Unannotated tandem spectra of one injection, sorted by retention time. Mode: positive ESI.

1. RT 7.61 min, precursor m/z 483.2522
# mass/charge;Relative
109.1015;0.45
123.0399;1.00
123.0809;0.76
137.0571;0.57
177.0893;0.40
179.0673;0.61
181.0809;0.63
195.0994;0.61
197.0780;0.64
209.0784;0.59
223.0933;0.77
235.1290;0.39
237.1077;0.60
483.2451;0.43

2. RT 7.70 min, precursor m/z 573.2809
# mass/charge;Relative
97.0642;0.58
123.0397;0.96
123.0790;0.79
137.0552;1.00
181.0815;0.69
195.0990;0.58
197.0766;0.94
237.1087;0.48
255.1197;0.50
283.1123;0.45
295.1126;0.39
295.1501;0.39
311.1421;0.61
329.1525;0.70

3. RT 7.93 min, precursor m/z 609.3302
# mass/charge;Relative
123.0397;0.22
123.0791;0.14
137.0573;0.10
181.0815;0.13
193.0821;0.11
211.0909;0.10
295.1464;0.10
307.1512;0.13
309.1285;0.13
311.1431;0.10
323.1444;0.13
329.1545;0.11
607.3175;0.12
609.3328;1.00

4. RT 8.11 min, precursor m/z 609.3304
# mass/charge;Relative
99.0429;0.12
123.0403;0.17
123.0801;0.14
137.0573;0.18
181.0810;0.11
193.0819;0.11
209.0771;0.14
237.1081;0.14
267.1183;0.11
295.1500;0.12
309.1285;0.11
323.1436;0.14
607.3088;0.12
609.3331;1.00

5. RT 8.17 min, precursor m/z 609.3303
# mass/charge;Relative
123.0395;0.16
123.0795;0.11
137.0561;0.24
169.0846;0.09
181.0811;0.14
195.0988;0.10
197.0788;0.12
209.0776;0.12
223.0919;0.09
237.1072;0.15
295.1502;0.11
323.1438;0.19
607.3182;0.13
609.3315;1.00

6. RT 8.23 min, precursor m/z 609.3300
# mass/charge;Relative
123.0409;0.23
123.0780;0.08
139.0735;0.09
181.0811;0.14
193.0812;0.12
195.0968;0.11
209.0752;0.12
237.1084;0.10
251.1257;0.08
253.1006;0.08
295.1474;0.09
323.1440;0.11
607.3145;0.09
609.3339;1.00

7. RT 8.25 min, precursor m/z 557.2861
# mass/charge;Relative
123.0413;1.00
123.0786;0.49
137.0563;0.38
181.0826;0.50
193.0820;0.29
195.0976;0.30
197.0761;0.36
211.0912;0.31
237.1072;0.34
255.1210;0.32
295.1142;0.27
295.1469;0.32
311.1428;0.45
329.1544;0.38

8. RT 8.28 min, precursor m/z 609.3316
# mass/charge;Relative
123.0406;0.22
123.0789;0.17
137.0569;0.08
181.0828;0.09
193.0832;0.09
195.0995;0.12
209.0766;0.12
237.1112;0.12
267.1163;0.09
295.1509;0.11
309.1277;0.08
311.1456;0.14
323.1389;0.10
609.3347;1.00

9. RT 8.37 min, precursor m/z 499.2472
# mass/charge;Relative
97.0642;0.28
123.0408;1.00
123.0784;0.42
177.0876;0.30
181.0825;0.65
195.0975;0.39
197.0768;0.38
209.0772;0.34
223.0928;0.38
235.1292;0.37
237.1075;0.55
251.1249;0.36
255.1179;0.40
295.1506;0.28

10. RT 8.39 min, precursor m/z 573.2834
# mass/charge;Relative
123.0399;1.00
123.0796;0.50
137.0559;0.58
139.0743;0.32
181.0827;0.46
195.0977;0.53
197.0759;0.56
209.0753;0.45
211.0936;0.35
237.1064;0.45
255.1177;0.55
267.1185;0.38
329.1548;0.53
571.2717;0.31

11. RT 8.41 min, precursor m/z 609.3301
# mass/charge;Relative
123.0408;0.16
123.0795;0.13
137.0569;0.12
179.1039;0.09
181.0828;0.13
193.0811;0.12
209.0763;0.09
237.1049;0.14
267.1186;0.08
295.1487;0.08
323.1423;0.16
329.1563;0.08
607.3219;0.11
609.3336;1.00

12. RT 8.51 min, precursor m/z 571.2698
# mass/charge;Relative
123.0410;1.00
137.0563;0.45
181.0805;0.58
193.0819;0.34
195.0973;0.37
197.0766;0.60
209.0758;0.47
223.0930;0.36
237.1081;0.45
251.1235;0.34
255.1179;0.48
295.1488;0.36
311.1411;0.49
329.1559;0.60

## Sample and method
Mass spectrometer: maXis
Method: C18 RP-UHPLC, positive ESI, Bruker maXis Impact HD
Run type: blank
Dataset: feeding study
Repository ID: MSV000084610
